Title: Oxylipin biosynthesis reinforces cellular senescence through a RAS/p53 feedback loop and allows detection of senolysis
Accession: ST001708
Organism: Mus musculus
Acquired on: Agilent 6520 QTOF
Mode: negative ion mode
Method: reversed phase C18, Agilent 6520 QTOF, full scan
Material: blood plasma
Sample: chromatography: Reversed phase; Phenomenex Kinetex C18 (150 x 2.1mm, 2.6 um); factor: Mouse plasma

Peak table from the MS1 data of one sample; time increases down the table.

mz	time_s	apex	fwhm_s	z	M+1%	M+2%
509.402	1831	1.2e3	9	-	-	-
933.782	1831	1.2e3	6	-	-	-
539.387	1831	1.1e3	6	-	-	-
143.069	1832	2.5e3	31	-	-	-
396.390	1832	2.5e3	153	-	-	-
452.452	1832	2.1e3	271	-	-	-
409.377	1832	2.1e3	11	-	-	-
809.622	1832	2.0e3	6	-	-	-
368.360	1832	1.7e3	66	-	-	-
121.066	1832	1.6e3	6	-	-	-
889.741	1832	1.6e3	7	-	-	-
84.013	1832	1.5e3	29	-	-	-
977.809	1832	1.3e3	15	-	-	-
909.703	1832	1.2e3	8	-	-	-
1003.819	1832	1.1e3	13	-	-	-
714.515	1833	2.2e3	9	-	-	-
133.053	1833	2.1e3	41	-	-	-
174.967	1833	1.8e3	15	-	-	-
702.561	1833	1.7e3	67	-	-	-
799.660	1833	1.4e3	20	-	-	-
817.718	1833	1.1e3	7	-	-	-
241.138	1834	2.4e3	13	-	-	-
825.635	1834	2.0e3	8	-	-	-
327.214	1834	1.7e3	14	-	-	-
660.539	1834	1.6e3	18	-	-	-
625.472	1834	1.5e3	10	-	-	-
609.488	1834	1.5e3	18	-	-	-
1037.766	1834	1.5e3	8	-	-	-
1025.757	1834	1.2e3	13	-	-	-
211.135	1835	2.4e3	22	-	-	-
171.100	1835	2.2e3	16	-	-	-
804.605	1835	2.2e3	8	-	-	-
171.065	1835	1.9e3	16	-	-	-
663.609	1835	1.9e3	9	-	-	-
707.589	1835	1.4e3	12	-	-	-
353.336	1835	1.1e3	12	-	-	-
1131.887	1835	8.9e2	10	-	-	-
1061.870	1835	8.7e2	10	-	-	-
633.609	1836	2.5e3	30	-	-	-
492.328	1836	2.2e3	28	-	-	-
